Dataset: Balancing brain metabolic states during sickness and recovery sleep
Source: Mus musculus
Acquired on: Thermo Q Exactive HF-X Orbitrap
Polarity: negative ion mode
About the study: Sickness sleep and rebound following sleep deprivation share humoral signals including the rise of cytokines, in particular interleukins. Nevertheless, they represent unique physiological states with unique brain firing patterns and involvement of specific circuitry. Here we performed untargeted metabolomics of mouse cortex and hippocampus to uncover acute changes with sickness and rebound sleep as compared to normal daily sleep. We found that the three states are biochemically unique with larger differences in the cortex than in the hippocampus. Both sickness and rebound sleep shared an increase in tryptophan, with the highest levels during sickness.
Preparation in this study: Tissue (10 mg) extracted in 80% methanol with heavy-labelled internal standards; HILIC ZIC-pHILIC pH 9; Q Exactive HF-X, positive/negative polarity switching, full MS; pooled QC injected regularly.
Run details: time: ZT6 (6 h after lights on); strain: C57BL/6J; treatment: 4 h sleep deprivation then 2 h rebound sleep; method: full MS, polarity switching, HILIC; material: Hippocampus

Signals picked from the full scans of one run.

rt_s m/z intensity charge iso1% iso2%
1255 87.0451 3.1e6 - - -
1256 101.0243 5.3e5 - - -
1257 93.0345 3.5e6 - - -
1257 117.0192 4.2e5 - - -
1258 87.0451 3.4e6 - - -
1258 105.0556 4.8e5 - - -
1260 157.1233 4.2e6 - - -
1260 138.0196 3.4e6 - - -
1260 143.1076 3.2e6 - - -
1260 73.0295 2.2e6 - - -
1261 121.0294 4.1e6 - - -
1261 93.0345 3.7e6 - - -
1261 129.0920 2.5e6 - - -
1261 115.0400 8.8e5 - - -
1261 151.0400 6.4e5 - - -
1262 89.0244 1.2e6 - - -
1263 106.0410 2.7e6 - - -
1263 109.0406 6.6e5 - - -
1265 157.1233 4.0e6 - - -
1265 129.0920 2.4e6 - - -
1265 84.0090 1.3e6 - - -
1265 83.0251 7.0e5 - - -
1268 101.0243 5.2e5 - - -
1270 116.9284 6.2e5 - - -
1271 91.0221 4.3e6 - - -
1272 166.9936 1.1e6 - - -
1272 85.0294 7.4e5 - - -
1273 101.0608 4.2e6 - - -
1276 121.0294 3.8e6 - - -
1276 89.0244 1.0e6 - - -
1278 106.0410 2.1e6 - - -
1278 151.0399 6.3e5 - - -
1280 138.0196 3.4e6 - - -
1280 255.2329 3.2e6 - - -
1284 73.0294 2.0e6 - - -
1285 101.0607 4.2e6 - - -
1285 143.1076 3.1e6 - - -
1286 121.0294 3.8e6 - - -
1286 283.2641 2.3e6 - - -
1286 96.9695 1.6e6 - - -
1286 109.0406 1.1e6 - - -
1286 83.0251 8.1e5 - - -
1286 107.0362 6.8e5 - - -
1286 91.0301 5.6e5 - - -
1286 152.0352 5.2e5 - - -
1286 132.0566 5.0e5 - - -
1286 120.0566 3.5e5 - - -
1286 145.0519 3.5e5 - - -
1286 136.0515 3.4e5 - - -
1287 128.0352 3.9e6 - - -
1292 93.0345 3.6e6 - - -
1292 138.0196 3.4e6 - - -
1292 73.0295 2.0e6 - - -
1292 166.9936 1.1e6 - - -
1293 101.0608 4.2e6 - - -
1296 87.0451 3.5e6 - - -
1296 143.1076 3.2e6 - - -
1296 106.0410 2.2e6 1 11 2
1297 129.0920 2.5e6 - - -
1297 112.9855 7.9e5 - - -
1297 105.0556 4.6e5 - - -
1299 106.0410 3.6e6 1 7 1
1299 93.0345 3.5e6 - - -
1299 84.0090 1.3e6 - - -
1299 91.0301 4.2e5 - - -
1300 85.0295 7.8e5 - - -
1300 112.9857 7.2e5 - - -
1300 126.0308 6.4e5 - - -
1301 157.1233 4.2e6 - - -
1301 129.0920 2.5e6 - - -
1304 101.0607 4.2e6 - - -
1309 101.0607 4.4e6 - - -
1309 121.0294 4.0e6 - - -
1309 96.9695 1.5e6 - - -
1312 121.0294 3.9e6 - - -
1314 106.0410 2.5e6 - - -
1315 166.9936 1.0e6 - - -
1316 87.0451 3.5e6 - - -
1318 73.0294 2.1e6 - - -
1318 106.0409 1.2e6 - - -
1319 85.0295 8.0e5 - - -
1319 107.0362 6.6e5 - - -
1319 132.0566 4.7e5 - - -
1319 120.0566 4.0e5 - - -
1319 145.0519 3.1e5 - - -
1319 130.0408 2.9e5 - - -
1320 121.0294 4.0e6 - - -
1325 157.1233 4.2e6 - - -
1325 138.0196 3.4e6 - - -
1325 129.0920 2.6e6 - - -
1326 87.0451 3.6e6 - - -
1330 283.2641 2.2e6 - - -
1330 84.0090 1.2e6 - - -
1330 109.0406 9.5e5 - - -
1330 83.0250 9.5e5 - - -
1330 107.0362 6.3e5 - - -
1330 132.0566 5.3e5 - - -
1330 152.0352 5.1e5 - - -
1330 82.0410 3.8e5 - - -
1330 163.0623 3.8e5 - - -
